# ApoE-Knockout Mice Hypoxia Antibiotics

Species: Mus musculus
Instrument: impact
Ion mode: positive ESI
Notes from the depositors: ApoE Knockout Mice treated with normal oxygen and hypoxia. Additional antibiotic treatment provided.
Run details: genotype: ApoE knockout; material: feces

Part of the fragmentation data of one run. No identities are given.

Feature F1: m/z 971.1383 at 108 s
100.0758: 24
106.0648: 203
144.1026: 21
160.0431: 108
174.0559: 124
192.0487: 178
193.0526: 28
211.0732: 38
333.0920: 25
350.1173: 304
351.1195: 56
622.0286: 999
623.0307: 130
624.0343: 23

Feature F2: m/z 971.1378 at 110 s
106.0648: 249
160.0431: 155
164.0533: 24
174.0556: 125
175.0595: 23
191.0822: 21
192.0490: 195
193.0526: 27
211.0716: 32
305.0958: 23
333.0891: 56
350.1162: 302
351.1203: 60
622.0283: 999
623.0302: 121
624.0342: 26

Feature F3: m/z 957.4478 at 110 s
121.0289: 59
126.0540: 53
138.0561: 40
167.0349: 142
179.0346: 59
186.0773: 108
196.0613: 44
197.0445: 130
204.0874: 211
214.0723: 51
215.0551: 63
215.1401: 75
232.0819: 44
256.0817: 96
274.0927: 999
275.0968: 143
292.1026: 331
293.1068: 37
495.1772: 47
650.3873: 42
751.4349: 118
752.4319: 46

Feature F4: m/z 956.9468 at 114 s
121.0275: 109
126.0549: 100
138.0571: 138
144.0663: 119
167.0339: 188
168.0642: 101
179.0307: 87
186.0766: 200
204.0867: 465
211.1445: 111
214.0732: 81
215.0553: 163
215.1413: 144
256.0815: 107
274.0930: 999
275.0952: 135
292.1030: 327
314.1690: 118
366.1376: 89
635.3363: 95
638.3458: 96
751.4312: 145

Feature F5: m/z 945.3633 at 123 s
114.0368: 20
160.0434: 999
161.0457: 62
162.0393: 32
191.0822: 108
337.2521: 38
350.1168: 433
351.1188: 80
352.1167: 23
462.2661: 198
463.2699: 61
480.2774: 80
481.2794: 23
498.2872: 49

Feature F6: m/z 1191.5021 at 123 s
337.2528: 112
462.2672: 999
463.2701: 299
464.2683: 81
478.2626: 38
480.2773: 723
481.2801: 226
482.2772: 52
498.2882: 613
499.2907: 172
500.2881: 44
516.2965: 164
517.3017: 45
995.5626: 37
1013.5786: 138
1014.5799: 69
1015.5834: 32
1031.5869: 119
1032.5881: 76
1111.5464: 71
1112.5475: 44
1113.5488: 36

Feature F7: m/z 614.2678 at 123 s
126.0218: 101
159.1162: 24
185.1323: 24
199.1484: 30
208.0646: 82
209.1335: 43
213.1641: 35
227.1431: 80
227.1793: 32
241.1962: 34
319.2420: 98
337.2521: 380
338.2555: 95
339.2563: 21
352.1556: 25
462.2665: 999
463.2700: 267
464.2669: 64
480.2767: 152
481.2785: 47
498.2871: 35

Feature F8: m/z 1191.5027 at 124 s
337.2529: 126
338.2549: 38
462.2665: 999
463.2699: 304
464.2675: 99
480.2772: 670
481.2798: 191
482.2777: 62
498.2868: 561
499.2902: 167
500.2903: 53
516.2973: 166
517.3011: 34
995.5737: 36
1013.5786: 153
1014.5820: 85
1015.5781: 45
1031.5857: 130
1032.5884: 80
1093.5294: 45
1111.5444: 81
1112.5431: 53

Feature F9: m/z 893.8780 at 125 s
126.0215: 45
208.0635: 34
227.1447: 29
301.1192: 46
319.2400: 55
320.2389: 20
337.2527: 221
338.2570: 80
462.2668: 999
463.2688: 381
464.2683: 68
480.2758: 612
481.2806: 140
482.2727: 52
498.2863: 280
499.2896: 82
500.2884: 25
516.2977: 55

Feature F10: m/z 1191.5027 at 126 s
333.2190: 53
337.2520: 146
338.2557: 66
462.1080: 40
462.2663: 925
463.2687: 233
464.2655: 70
476.2472: 79
478.2560: 39
480.2761: 999
481.2773: 265
482.2749: 122
483.2740: 42
496.2722: 55
498.2878: 396
499.2908: 184
500.2884: 88
501.3063: 47
516.2977: 109
1013.5768: 49
1014.5781: 43
1031.5854: 76

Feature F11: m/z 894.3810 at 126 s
126.0236: 150
194.0811: 137
209.1393: 97
213.1210: 104
243.0897: 133
286.1200: 101
299.1391: 167
333.2268: 123
337.2538: 389
351.2345: 188
355.2652: 190
363.1927: 99
378.1855: 122
379.1817: 106
381.1071: 163
462.2652: 528
463.2682: 108
476.2471: 388
480.2768: 999
481.2808: 160
494.2553: 209
498.2837: 148

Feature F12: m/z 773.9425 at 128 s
126.0223: 436
159.1176: 43
161.1328: 37
199.1477: 21
208.0640: 46
300.1254: 22
314.1414: 23
319.2416: 47
337.2528: 212
338.2560: 52
355.2628: 140
356.2661: 38
373.2728: 29
450.2664: 35
462.2666: 506
463.2694: 137
464.2666: 37
480.2773: 999
481.2805: 258
482.2779: 71
498.2873: 97
499.2898: 33

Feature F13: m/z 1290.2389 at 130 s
126.0217: 55
337.2516: 54
355.2643: 43
462.2665: 249
463.2690: 74
464.2675: 29
480.2760: 999
481.2798: 278
482.2787: 81
498.2866: 225
499.2897: 88
500.2862: 33
516.2960: 78
517.2983: 39
1031.5869: 164
1032.5898: 121
1033.5942: 40
1034.5898: 25

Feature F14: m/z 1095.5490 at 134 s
126.0220: 36
209.1325: 36
319.2436: 42
337.2523: 171
338.2585: 48
462.2665: 999
463.2697: 348
464.2743: 185
465.2758: 29
478.2675: 27
480.2760: 702
481.2806: 186
482.2822: 92
498.2857: 419
499.2886: 114
500.2929: 44
516.2962: 172
517.3009: 65
997.5770: 35
998.5685: 30
1015.6080: 43
1016.5883: 32

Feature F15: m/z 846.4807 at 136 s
126.0244: 59
209.1335: 58
211.1077: 35
227.1459: 55
227.1773: 46
267.1737: 115
313.1796: 35
319.2406: 95
331.1888: 100
332.1890: 34
332.2563: 31
337.2537: 225
338.2535: 63
420.2220: 32
462.2661: 999
463.2686: 278
464.2792: 96
478.2591: 31
480.2770: 260
481.2757: 65
482.2831: 32
498.2900: 159

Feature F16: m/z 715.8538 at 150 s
104.0515: 191
120.0814: 888
132.1019: 427
143.1169: 392
173.1280: 999
189.0678: 276
189.1223: 777
201.1236: 646
202.1304: 246
205.0955: 228
211.1457: 170
247.0731: 156
269.1903: 170
336.1958: 143
337.1981: 212
355.1266: 154
371.1767: 172
378.1161: 223
385.2169: 162
502.2680: 239
548.2160: 164
549.2473: 167

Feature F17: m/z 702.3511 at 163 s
87.0281: 107
126.0216: 210
128.0751: 87
149.0944: 91
159.1181: 95
160.0403: 95
163.0796: 81
165.0904: 999
166.0970: 141
199.0256: 149
223.0536: 81
264.0555: 83
279.1539: 83
315.1963: 147
325.1049: 83
343.1687: 97
374.2340: 298
375.2390: 131
381.1650: 89
602.3799: 171
639.2263: 99
699.3784: 109

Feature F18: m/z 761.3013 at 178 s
93.0727: 82
107.0503: 76
145.0480: 80
184.0747: 835
185.0762: 106
189.1723: 76
241.1347: 180
242.1369: 90
268.2606: 131
283.1431: 96
285.1884: 82
299.1395: 540
299.1888: 80
300.1467: 145
315.2050: 121
457.1595: 209
458.1594: 82
475.1706: 999
476.1776: 270
564.1415: 78
594.6583: 94
647.3783: 90

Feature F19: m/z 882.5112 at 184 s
104.1067: 217
184.0743: 562
185.0767: 33
258.1094: 27
285.2428: 20
450.2969: 88
451.2998: 21
468.3086: 999
469.3120: 256
470.3128: 52

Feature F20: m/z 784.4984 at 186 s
80.0564: 27
85.0254: 52
144.0993: 24
184.0755: 62
191.1827: 21
210.1970: 28
288.1646: 22
302.1678: 21
311.2220: 142
312.2251: 22
370.2946: 999
371.2983: 287
372.3061: 103
405.2596: 22
437.1928: 113
438.1962: 41
458.6745: 21
467.3127: 32

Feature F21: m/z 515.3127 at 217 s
86.0960: 35
104.1067: 431
146.9822: 279
176.9919: 22
184.0731: 50
216.9797: 30
240.1017: 26
313.2737: 290
314.2778: 31
415.2216: 30
459.2477: 999
460.2495: 131
478.3261: 59

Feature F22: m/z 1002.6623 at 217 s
104.1068: 357
105.1092: 23
184.0739: 386
185.0749: 26
459.2477: 269
460.2502: 66
478.3290: 70
479.3306: 29
496.3388: 999
497.3418: 319
498.3457: 46
508.3382: 51
510.3553: 30
518.3213: 737
519.3234: 274
520.3272: 36
991.6711: 124
992.6772: 102
993.6755: 35

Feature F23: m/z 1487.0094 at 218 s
104.1066: 108
184.0734: 119
478.3293: 40
496.3401: 999
497.3430: 282
498.3441: 64
510.3569: 21
599.4395: 37
600.4401: 22
991.6724: 430
992.6762: 255
993.6776: 73

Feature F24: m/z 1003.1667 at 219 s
86.0942: 36
104.1065: 403
105.1084: 38
146.9855: 25
184.0732: 358
185.0762: 28
459.2452: 215
460.2530: 90
478.3301: 76
496.2507: 27
496.3380: 999
497.3442: 267
498.3448: 135
508.3335: 54
510.3519: 60
518.3199: 662
519.3253: 224
520.3226: 36
991.6680: 87
992.6780: 83
993.6722: 30
1003.1533: 27

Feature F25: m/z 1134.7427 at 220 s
104.1058: 117
184.0747: 340
185.0766: 48
459.2411: 27
478.3275: 78
496.3394: 999
497.3416: 275
498.3463: 52
518.3168: 40

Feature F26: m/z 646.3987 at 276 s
165.0903: 59
199.0210: 134
469.3647: 999
470.3673: 406
471.3690: 55
627.3874: 36
646.3968: 77

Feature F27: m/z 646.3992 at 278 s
163.0013: 23
165.0919: 51
199.0209: 86
468.3568: 37
469.3648: 999
470.3676: 364
471.3699: 54
627.3850: 31
628.3903: 21
646.3989: 49

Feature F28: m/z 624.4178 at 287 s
165.0912: 263
166.0961: 35
393.9727: 40
413.9774: 24
415.9717: 26
455.9907: 36
475.9926: 34
477.9887: 69
540.0046: 184
541.0078: 24
558.0165: 68
622.0283: 999

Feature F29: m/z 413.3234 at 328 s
140.8978: 63
147.1204: 70
184.8885: 106
217.1023: 49
218.1057: 87
219.9299: 63
254.1480: 68
297.2723: 61
311.2244: 61
342.8667: 63
413.3207: 999

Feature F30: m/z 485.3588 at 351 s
145.1034: 89
184.8887: 96
217.9501: 76
467.3661: 53
485.3549: 999

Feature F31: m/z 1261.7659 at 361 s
109.0251: 30
139.0581: 46
144.0668: 102
146.0549: 30
168.0656: 47
186.0773: 362
187.0801: 35
204.0880: 805
205.0581: 27
205.0933: 95
222.0914: 32
287.2067: 27
366.1394: 999
367.0747: 29
367.1442: 193
368.1443: 45
554.5143: 44
555.5208: 26
572.5225: 62
573.5266: 26
723.4987: 28
757.5451: 31

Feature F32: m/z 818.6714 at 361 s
104.1060: 40
119.0822: 39
125.0063: 42
135.1014: 46
143.0168: 40
184.0738: 999
185.0768: 120
264.2704: 82
265.2570: 50
282.2806: 145
300.2905: 106
302.1993: 38
338.3504: 51
509.1713: 38
559.2999: 39
635.5192: 39
638.6088: 145
639.6090: 114
656.6100: 73
657.6290: 49
688.0568: 47
758.2625: 38

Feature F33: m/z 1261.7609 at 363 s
96.0442: 21
109.0316: 20
126.0564: 47
138.0540: 102
144.0641: 84
168.0654: 51
169.0696: 37
186.0770: 441
187.0798: 43
204.0876: 794
205.0662: 26
205.0894: 106
366.1395: 999
367.1425: 193
368.1408: 42
528.1832: 27
554.5107: 26
555.5225: 34
572.5214: 34
573.5214: 47
725.5579: 21
782.5810: 22

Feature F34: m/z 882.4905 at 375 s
104.1059: 105
146.9853: 142
166.9446: 99
177.1063: 107
273.8923: 86
283.9954: 145
284.9970: 150
289.9874: 86
303.9867: 158
305.9817: 999
306.9818: 247
307.9876: 89
311.2809: 105
349.9125: 91
385.3010: 89
439.3499: 83
447.8219: 86
539.1397: 94
575.4935: 89
761.4938: 94
785.5099: 86
882.4974: 354

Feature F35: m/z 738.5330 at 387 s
124.9974: 96
126.0221: 304
134.0756: 81
138.0617: 76
147.1109: 93
159.1213: 79
163.1090: 88
184.0735: 999
185.0771: 115
186.0749: 147
241.1535: 88
319.2429: 123
337.1938: 86
337.2518: 165
338.2551: 93
367.2805: 79
372.1932: 83
462.2589: 189
463.2675: 91
480.2747: 245
599.4974: 142
671.9487: 83

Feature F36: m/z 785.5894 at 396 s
125.0011: 34
146.9825: 110
164.9942: 23
184.0741: 999
185.0768: 118
186.0806: 24
577.5195: 20
599.5018: 94
600.5072: 32
723.4910: 25
724.4942: 45
782.5635: 48
783.5667: 39

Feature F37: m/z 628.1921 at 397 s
167.0561: 125
207.0278: 82
223.0642: 625
225.0450: 272
226.0430: 87
268.9794: 121
281.0503: 112
285.0097: 409
299.0620: 498
300.0615: 123
301.0639: 97
303.0221: 152
305.0265: 93
341.0202: 164
355.0703: 999
356.0721: 360
357.0683: 252
359.0290: 243
371.1020: 182
372.0965: 87
373.0813: 236
374.0827: 95

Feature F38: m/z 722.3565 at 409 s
119.0840: 64
119.1039: 59
120.0904: 38
121.0986: 52
164.0100: 34
175.0979: 37
175.1377: 46
184.0742: 135
185.0777: 38
243.0994: 67
257.0714: 37
332.2971: 40
361.2712: 53
370.2364: 35
372.1893: 35
479.3660: 38
481.2950: 38
562.2713: 30
588.2834: 40
677.4108: 47
720.1792: 32
722.3584: 999

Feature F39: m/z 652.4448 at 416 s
173.1350: 36
175.1005: 45
178.1041: 36
218.1549: 999
218.2706: 33
219.1603: 110
226.9471: 34
249.1853: 41
264.2720: 47
266.2825: 34
271.2917: 30
282.2892: 47
301.2549: 31
311.1544: 34
435.2217: 37
435.3004: 742
436.3050: 258
437.3084: 118
550.5930: 34
591.3322: 31
637.4294: 42
649.4376: 31

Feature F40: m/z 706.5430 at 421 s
83.0853: 70
86.0981: 133
116.0785: 81
124.9996: 83
178.1653: 70
184.0736: 999
185.0789: 116
206.1604: 74
211.2089: 70
225.0301: 87
243.0839: 81
300.0685: 70
301.0595: 129
344.7576: 76
355.0627: 214
356.0650: 133
357.0692: 100
359.0263: 74
371.2333: 81
431.0911: 100
439.2998: 72
446.7732: 70

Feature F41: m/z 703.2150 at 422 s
167.0556: 153
184.0748: 260
223.0647: 453
225.0468: 169
226.0425: 101
281.0528: 124
285.0121: 228
286.0089: 123
287.0034: 103
297.0812: 141
299.0630: 469
300.0624: 185
341.0164: 208
355.0690: 999
356.0703: 391
357.0667: 142
359.0287: 500
360.0274: 139
371.1035: 191
373.0854: 131
429.0868: 348
431.0864: 113

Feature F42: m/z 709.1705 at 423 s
98.9791: 99
157.1230: 74
168.0631: 97
184.0740: 999
185.0752: 81
191.1276: 78
259.1375: 83
301.0613: 182
311.2773: 83
356.0687: 152
357.0692: 125
360.0385: 81
375.1995: 90
431.0795: 111
706.1586: 92
706.4761: 88
706.5148: 97
706.8193: 155
707.0673: 120
707.1664: 600
707.4920: 85
709.1677: 466

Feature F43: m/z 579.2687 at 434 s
142.9394: 210
164.9222: 999
165.1280: 59
166.9198: 175
182.1587: 55
182.9304: 36
201.1589: 69
236.2393: 38
251.0499: 54
251.2645: 71
270.0267: 45
370.3439: 52
463.3272: 52
552.3097: 54
576.5024: 52

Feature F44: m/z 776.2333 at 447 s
167.0559: 205
223.0637: 490
224.0672: 66
225.0441: 212
281.0515: 166
285.0109: 210
297.0857: 92
299.0613: 517
300.0664: 113
301.0546: 68
303.0218: 79
355.0710: 999
356.0727: 313
357.0696: 136
358.0643: 90
359.0273: 530
360.0301: 162
361.0258: 78
371.1011: 221
373.0836: 188
429.0899: 187
430.0895: 112

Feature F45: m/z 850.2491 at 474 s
167.0576: 360
223.0627: 269
224.0617: 97
225.0417: 97
281.0531: 106
285.0118: 301
297.0800: 157
299.0622: 563
300.0617: 132
303.0176: 102
341.0208: 222
355.0704: 999
356.0720: 449
357.0662: 225
359.0300: 563
360.0284: 116
371.0975: 436
372.0936: 135
373.0753: 213
415.0376: 111
429.0893: 283
447.1111: 111

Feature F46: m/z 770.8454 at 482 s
85.1028: 67
86.0941: 54
90.9684: 54
125.0013: 72
135.0892: 66
146.9835: 72
158.9636: 198
176.9815: 58
184.0726: 448
206.0565: 70
216.9224: 118
226.9510: 999
228.9534: 96
260.8930: 51
294.8674: 53
294.9366: 90
296.8688: 90
362.9268: 229
430.9120: 161
459.2276: 58
768.5540: 96
768.7806: 59
